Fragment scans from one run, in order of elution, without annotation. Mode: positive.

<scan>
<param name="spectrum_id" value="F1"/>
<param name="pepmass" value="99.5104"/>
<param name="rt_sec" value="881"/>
<mzs>74.9349 78.9969 83.9949 87.0020 88.0022 89.0002 90.9405 92.9457 94.9155 96.0089 97.0072 98.0041</mzs>
<intensities>3 17 4 3 92 24 4 5 4 5 100 47</intensities>
</scan>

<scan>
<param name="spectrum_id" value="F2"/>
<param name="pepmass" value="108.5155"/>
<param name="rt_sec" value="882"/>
<mzs>76.9985 77.9971 85.0075 86.0086 87.0028 88.0021 95.0116 96.0077 97.0092 97.0261 97.9297 98.0102 105.0120 106.0292</mzs>
<intensities>5 14 7 6 100 7 4 54 9 7 5 13 15 5</intensities>
</scan>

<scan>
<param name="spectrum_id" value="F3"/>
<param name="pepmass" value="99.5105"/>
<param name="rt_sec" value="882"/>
<mzs>75.9229 77.9952 78.9934 84.0121 87.0019 88.0015 89.0020 90.9453 96.0070 97.0074 98.0046</mzs>
<intensities>18 15 5 10 35 49 32 12 19 100 23</intensities>
</scan>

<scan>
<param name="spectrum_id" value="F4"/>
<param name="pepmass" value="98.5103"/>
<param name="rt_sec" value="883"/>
<mzs>77.0006 77.9971 82.9962 87.0018 87.9220 88.0029 88.0204 96.0080 97.0079</mzs>
<intensities>4 16 4 100 4 26 4 88 53</intensities>
</scan>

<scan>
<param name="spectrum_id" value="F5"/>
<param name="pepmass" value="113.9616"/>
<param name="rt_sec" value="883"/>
<mzs>81.9947 90.9457 90.9999 91.9464 91.9950 93.0056 99.0044 100.0041 100.9402 102.0070 103.0077 108.0085 108.9580 110.8992 113.9617</mzs>
<intensities>2 70 17 7 4 3 7 8 17 3 4 3 12 2 100</intensities>
</scan>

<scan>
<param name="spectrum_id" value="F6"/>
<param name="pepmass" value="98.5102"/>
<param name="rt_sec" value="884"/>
<mzs>77.9975 78.9978 86.0041 87.0022 87.0340 88.0039 88.0228 90.9469 95.0095 96.0080 97.0077</mzs>
<intensities>13 6 6 100 6 10 5 3 7 62 17</intensities>
</scan>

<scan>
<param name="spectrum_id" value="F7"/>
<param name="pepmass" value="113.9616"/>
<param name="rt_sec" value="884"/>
<mzs>89.9995 90.9459 90.9994 100.0049 100.9411 102.0071 103.0056 108.9562 111.0110 113.9621</mzs>
<intensities>3 55 10 2 7 4 3 7 2 100</intensities>
</scan>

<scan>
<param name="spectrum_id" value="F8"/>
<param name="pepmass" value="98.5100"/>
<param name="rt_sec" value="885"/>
<mzs>77.9966 82.9929 86.0043 87.0019 88.0018 90.9452 96.0070 97.0074</mzs>
<intensities>12 5 3 100 8 8 57 6</intensities>
</scan>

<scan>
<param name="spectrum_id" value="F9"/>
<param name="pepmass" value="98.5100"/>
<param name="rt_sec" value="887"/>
<mzs>77.9968 87.0020 88.0021 89.9616 96.0076 97.0083</mzs>
<intensities>14 100 8 5 66 24</intensities>
</scan>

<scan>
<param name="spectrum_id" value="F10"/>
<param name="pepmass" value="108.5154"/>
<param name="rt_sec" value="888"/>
<mzs>77.9970 79.0147 86.0035 87.0023 90.9455 95.0099 96.0072 97.0270 97.9920 98.0151 99.9450 105.0137</mzs>
<intensities>17 3 12 100 4 11 51 14 6 6 4 8</intensities>
</scan>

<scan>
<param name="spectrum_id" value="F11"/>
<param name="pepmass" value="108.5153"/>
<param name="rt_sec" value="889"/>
<mzs>77.9979 82.9952 86.0062 86.9413 87.0023 88.0220 89.9325 90.9324 95.0096 96.0071 97.0264 97.9499 98.0126 99.9455 100.0774 105.0137 106.0325</mzs>
<intensities>23 9 8 5 100 4 4 6 27 98 16 3 15 6 4 5 19</intensities>
</scan>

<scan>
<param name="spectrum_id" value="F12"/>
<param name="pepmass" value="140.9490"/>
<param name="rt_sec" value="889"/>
<mzs>82.0190 88.9310 96.9713 98.9720 99.0894 114.9465 116.9064 116.9391 116.9799 117.9330 124.0232 128.9332 128.9586 130.0336 131.9685 132.9450 134.9958 140.9495</mzs>
<intensities>9 7 9 17 9 7 8 14 10 11 13 10 11 10 10 10 8 100</intensities>
</scan>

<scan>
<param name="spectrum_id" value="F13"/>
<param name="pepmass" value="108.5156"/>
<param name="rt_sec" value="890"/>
<mzs>77.9979 81.9939 87.0027 88.0182 96.0071 97.0246 97.9880 98.0106 103.0131 105.0227 106.0290</mzs>
<intensities>13 6 100 11 75 17 13 9 4 6 14</intensities>
</scan>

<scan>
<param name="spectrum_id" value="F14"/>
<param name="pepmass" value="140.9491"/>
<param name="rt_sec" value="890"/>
<mzs>88.9484 90.9469 95.9703 97.9880 98.9466 98.9722 108.9527 113.9631 114.9309 116.9836 128.9366 131.9507 131.9671 134.9967 140.9497</mzs>
<intensities>8 44 8 5 6 26 7 5 5 16 7 9 8 14 100</intensities>
</scan>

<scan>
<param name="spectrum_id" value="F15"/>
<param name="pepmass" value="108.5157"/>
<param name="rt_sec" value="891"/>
<mzs>77.9966 86.0057 87.0016 96.0072 99.9447 105.0149 106.0312</mzs>
<intensities>8 12 100 41 10 5 6</intensities>
</scan>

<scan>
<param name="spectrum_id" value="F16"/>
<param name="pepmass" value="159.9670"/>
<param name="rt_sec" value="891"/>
<mzs>85.0056 89.9626 97.9663 98.9746 115.9760 117.9293 117.9625 118.9428 128.9494 132.9428 133.9905 135.9399 141.9649 143.9958 145.9386 146.9572 148.9681 153.9497</mzs>
<intensities>11 14 12 28 28 17 11 17 100 17 22 65 18 14 19 41 15 37</intensities>
</scan>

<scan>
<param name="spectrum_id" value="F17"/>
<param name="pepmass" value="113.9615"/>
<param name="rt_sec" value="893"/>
<mzs>89.9642 90.9454 100.9421 101.9392 102.0072 108.9567 113.9613</mzs>
<intensities>1 35 8 1 2 7 100</intensities>
</scan>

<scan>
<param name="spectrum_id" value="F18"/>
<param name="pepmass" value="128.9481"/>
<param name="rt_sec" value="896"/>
<mzs>88.9062 88.9683 89.9369 96.9306 101.0615 105.0054 109.0276 115.9573 117.0174 128.9472</mzs>
<intensities>6 11 4 7 12 11 15 8 16 100</intensities>
</scan>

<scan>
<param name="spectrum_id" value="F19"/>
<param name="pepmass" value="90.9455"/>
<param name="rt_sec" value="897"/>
<mzs>79.0187 81.0427 83.0018 85.0205 87.0025 88.0032 90.9460</mzs>
<intensities>7 11 10 10 100 25 18</intensities>
</scan>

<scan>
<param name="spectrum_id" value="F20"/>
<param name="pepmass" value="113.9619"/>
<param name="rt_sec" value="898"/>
<mzs>77.9982 86.0053 87.0022 88.0038 88.9519 88.9991 89.9518 90.9471 96.0065 98.0036 99.9456 100.0094 100.9430 101.0070 102.9460 108.9557 109.9411 113.9615</mzs>
<intensities>15 9 39 6 15 7 8 48 14 16 17 14 51 14 7 10 6 100</intensities>
</scan>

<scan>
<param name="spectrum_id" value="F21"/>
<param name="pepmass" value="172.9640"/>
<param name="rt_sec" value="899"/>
<mzs>84.9575 90.9018 90.9451 97.9881 108.9113 113.9627 118.9654 119.9518 131.9315 132.9540 135.0465 136.9525 142.9492 148.9629 149.9577 150.9663 151.9589 169.9545</mzs>
<intensities>23 48 100 15 22 31 15 16 30 37 16 23 15 17 18 54 16 17</intensities>
</scan>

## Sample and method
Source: Citrus sinensis
MS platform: maXis 4G
Extract: ethanol
Strain: Valencia orange
Material: leaf
Data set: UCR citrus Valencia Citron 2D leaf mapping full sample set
